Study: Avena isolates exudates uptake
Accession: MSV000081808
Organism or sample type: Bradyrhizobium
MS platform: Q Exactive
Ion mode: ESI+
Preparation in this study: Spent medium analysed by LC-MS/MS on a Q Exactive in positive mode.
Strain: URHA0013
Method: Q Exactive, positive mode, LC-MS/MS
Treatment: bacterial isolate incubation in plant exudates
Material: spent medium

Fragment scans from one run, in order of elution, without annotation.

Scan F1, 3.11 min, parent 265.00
241.9881=100.00
223.9777=31.01
256.0038=28.76

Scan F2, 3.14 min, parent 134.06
134.0603=100.00
106.0660=45.90
91.0554=32.20
79.0553=25.81
116.0504=8.95
105.0702=6.79
73.0660=6.31
104.0507=5.42

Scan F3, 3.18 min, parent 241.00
241.0040=100.00
213.9939=27.61
232.0038=21.36
223.9779=9.95
188.0742=4.32
208.0647=4.31
127.9307=4.21

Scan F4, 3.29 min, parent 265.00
241.9883=100.00
223.9775=34.81
256.0039=28.69

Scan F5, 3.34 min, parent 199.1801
74.0974=100.00
100.0765=31.67
69.0709=21.58
111.1175=21.41
199.1811=12.99
72.0453=3.26
154.0884=3.04

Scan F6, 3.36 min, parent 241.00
241.0040=100.00
213.9933=27.27
232.0045=9.28
223.9770=6.96
184.1388=5.88
104.0363=5.84
84.1024=3.71

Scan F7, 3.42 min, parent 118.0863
118.0869=100.00
100.0764=20.70
58.0662=10.26
59.0740=8.91
91.0550=5.02
70.0661=4.41
59.0501=2.36
72.0817=2.27
101.0796=1.28
87.0040=1.03

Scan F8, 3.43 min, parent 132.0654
60.0455=100.00
132.0663=21.02
73.0294=15.09
72.0452=8.69
114.0555=5.12
86.0608=4.09
105.0704=3.32
68.0505=3.25
86.0974=3.22
58.0298=3.10

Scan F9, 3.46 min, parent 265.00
241.9877=100.00
223.9776=32.37
256.0038=27.76

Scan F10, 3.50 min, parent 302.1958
102.0921=100.00
302.1970=30.05
123.1173=12.65
142.0900=5.48
71.9472=5.39

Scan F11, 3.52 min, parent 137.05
137.0462=100.00
91.0550=43.04
119.0497=12.63
110.0355=2.52
95.0497=2.34

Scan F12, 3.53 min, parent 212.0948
212.0956=100.00
88.0766=10.18
136.0568=6.48
72.0816=6.19
100.0846=5.87
70.9461=5.42

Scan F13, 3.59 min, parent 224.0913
224.0923=100.00
72.0454=27.76
107.0498=27.47
60.0455=24.02
122.0607=14.47
88.0401=8.98
161.0600=6.87
206.0827=4.41
165.0551=4.38
120.0450=2.33
90.0559=1.95
133.0648=1.81
160.0765=1.79
178.0859=1.63
138.0554=1.35
112.0393=1.24
207.9995=1.15
188.0719=1.13

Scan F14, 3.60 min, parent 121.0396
121.0402=100.00
93.0457=36.01
60.0455=17.88
66.0345=2.09

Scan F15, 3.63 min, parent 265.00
241.9881=100.00
265.0038=89.70
223.9774=36.72
256.0038=30.88
134.0603=3.11

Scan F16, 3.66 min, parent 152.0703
134.0605=100.00
152.0709=50.15
58.0662=18.51
59.0740=17.76
89.0605=6.29

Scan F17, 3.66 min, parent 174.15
174.1496=100.00
59.0502=14.12
98.9850=13.78
98.0971=12.81
114.0558=12.74
130.1395=6.92
91.1005=6.34

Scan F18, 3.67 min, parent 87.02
69.9934=100.00
87.0198=42.36
70.0661=30.42

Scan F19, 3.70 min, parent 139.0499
121.0402=100.00
139.0506=33.47
122.0436=3.99
93.0456=3.88

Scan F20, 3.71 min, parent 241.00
213.9928=100.00
232.0031=86.16
223.9786=61.36
60.0453=33.11
194.2379=17.92

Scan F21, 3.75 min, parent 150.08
150.0779=100.00
121.0287=15.50
89.0605=4.77
133.0514=3.78
122.0325=2.89
132.8404=1.81

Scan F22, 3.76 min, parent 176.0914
134.0816=100.00
176.0923=80.76
158.0817=74.41
116.0713=18.30
98.0609=9.64
149.0239=7.10
68.0506=3.78

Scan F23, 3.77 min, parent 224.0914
224.0924=100.00
72.0453=31.10
107.0499=28.05
60.0455=20.14
88.0401=12.21
122.0606=9.19
161.0605=8.05
206.0811=3.50
178.0868=2.60
120.0452=2.34
69.0347=2.19
182.9702=1.83
188.0715=1.80
90.0559=1.79
59.0274=1.36

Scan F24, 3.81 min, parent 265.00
241.9880=100.00
223.9774=39.01
256.0040=32.69

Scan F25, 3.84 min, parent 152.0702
134.0606=100.00
152.0711=69.73
59.0740=34.13
58.0662=14.81
135.0641=5.62
89.0605=4.92
57.9679=3.21
50.0528=3.08

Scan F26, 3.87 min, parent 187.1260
88.0224=100.00
187.1264=25.29
83.0864=17.02
76.9775=3.36
127.0405=3.14

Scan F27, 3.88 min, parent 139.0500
121.0402=100.00
139.0507=25.27
83.0865=4.90
122.0434=4.06

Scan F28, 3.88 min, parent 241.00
241.0039=100.00
213.9933=31.88
232.0040=22.00
223.9769=8.25
204.1799=4.69
124.9109=4.43
194.0403=3.85

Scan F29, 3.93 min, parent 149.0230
149.0238=100.00
121.0289=16.48
65.0396=5.41
105.0338=1.14
58.9773=0.93

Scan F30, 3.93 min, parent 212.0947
212.0954=100.00
88.0763=21.47
90.0923=11.74
69.9761=5.30

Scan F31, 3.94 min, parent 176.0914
134.0817=100.00
158.0817=77.00
176.0923=76.37
149.0237=20.09
116.0714=17.75
68.0505=8.82
98.0610=8.47
98.9844=6.17
136.8605=5.34
159.0855=4.42

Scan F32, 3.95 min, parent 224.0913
224.0923=100.00
107.0497=25.39
60.0454=21.78
72.0453=21.17
122.0606=11.43
161.0606=7.54
120.0450=5.24
160.0761=4.46
178.0859=4.38
153.0605=3.70
90.0550=3.36
165.1717=3.22
94.0991=3.00
65.9439=2.90

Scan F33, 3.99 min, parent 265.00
241.9881=100.00
223.9771=40.58
256.0034=23.61

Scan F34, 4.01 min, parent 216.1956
216.1964=100.00
116.1076=64.99
76.0766=48.14
85.0655=3.25

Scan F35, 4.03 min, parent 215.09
116.1076=100.00
76.0767=85.16
215.0891=17.72
85.0659=3.71
74.0975=3.02

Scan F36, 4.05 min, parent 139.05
121.0403=100.00
139.0507=29.22
83.0864=11.86
94.0295=10.60
93.0457=4.45
111.0556=3.76
95.0614=3.38

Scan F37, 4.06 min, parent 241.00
213.9927=100.00
232.0045=49.16
223.9780=25.29
53.8971=9.41

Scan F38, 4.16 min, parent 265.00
241.9879=100.00
265.0039=75.24
223.9775=33.57
256.0036=26.15

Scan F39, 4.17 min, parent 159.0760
132.0659=100.00
60.0454=35.74
93.0454=9.23
58.0662=6.77
123.0557=6.53
159.0775=6.34
72.0456=6.16
141.0656=6.07
114.0555=5.43
97.0412=3.62
84.8706=3.17

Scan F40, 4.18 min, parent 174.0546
174.0555=100.00
98.9845=12.96
93.6680=4.36
83.3103=3.65
60.5045=3.06
51.5153=2.60

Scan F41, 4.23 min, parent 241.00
241.0038=100.00
213.9932=23.75
232.0045=21.56
223.9776=7.76
58.9097=2.57

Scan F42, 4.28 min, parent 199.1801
74.0974=100.00
100.0763=27.34
69.0710=25.05
199.1813=22.83
111.1174=18.21
142.1232=3.41
83.0866=3.07

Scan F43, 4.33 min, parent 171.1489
89.0718=100.00
171.1498=71.63
72.0454=56.30
83.0865=13.94

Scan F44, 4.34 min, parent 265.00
241.9881=100.00
223.9774=33.72
256.0044=25.51

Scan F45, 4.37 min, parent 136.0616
136.0623=100.00
73.0657=2.35
94.0663=2.15
51.0527=1.73

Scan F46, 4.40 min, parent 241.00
213.9933=100.00
232.0043=60.03
223.9780=28.48
188.0470=17.58
60.0458=16.41
53.9261=12.60
50.9472=12.41

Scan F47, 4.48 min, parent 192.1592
192.1599=100.00
174.1492=76.81
59.0502=14.32
98.0971=8.68
170.9524=6.45
97.0366=5.99
86.0610=5.99

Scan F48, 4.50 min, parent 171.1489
89.0718=100.00
171.1496=78.03
72.0454=46.09
83.0864=12.09

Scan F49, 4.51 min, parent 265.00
241.9881=100.00
223.9777=43.63
256.0037=31.35

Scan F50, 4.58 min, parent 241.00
241.0040=100.00
213.9933=15.82
232.0027=10.74
223.9791=9.58
87.9442=7.01
95.9543=6.07
55.0807=5.91

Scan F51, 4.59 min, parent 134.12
98.0971=100.00
134.1180=44.26
74.0610=24.90
116.1074=23.96
56.0506=4.24

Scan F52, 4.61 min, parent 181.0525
69.0345=100.00
133.0320=15.52
163.0431=13.50
61.0293=7.33
87.0273=6.59
99.0446=5.45
65.0065=5.21
81.0341=3.87
115.0217=3.39
71.0502=3.16

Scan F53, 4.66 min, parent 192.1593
192.1600=100.00
174.1500=59.52
59.0503=30.25
61.0407=11.10
98.0976=10.83
116.1075=10.52
117.0552=8.93
171.1859=7.06
78.9688=5.91

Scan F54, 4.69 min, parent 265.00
241.9880=100.00
223.9775=32.06
256.0037=27.59
166.8914=3.07

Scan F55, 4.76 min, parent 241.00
213.9931=100.00
232.0033=32.56
171.8165=18.94
96.9669=18.78

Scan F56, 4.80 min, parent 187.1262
88.0224=100.00
187.1270=33.28
83.0864=14.32
55.0552=3.38

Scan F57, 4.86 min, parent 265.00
241.9881=100.00
223.9780=35.84
256.0040=33.98
77.0641=3.19

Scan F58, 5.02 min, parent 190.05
190.0504=100.00
162.0556=70.75
149.0238=23.08
116.1079=4.32
103.0399=3.91
158.9618=3.11
181.9604=3.05

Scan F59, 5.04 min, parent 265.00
241.9883=100.00
223.9776=30.57
256.0044=26.12
72.0817=4.67

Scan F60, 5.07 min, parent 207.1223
89.0606=100.00
87.0450=99.02
59.0501=29.22
121.0864=25.90
133.0863=23.60
131.0704=21.14
103.0760=8.95
116.0536=5.92
131.9887=4.47
102.0853=4.29
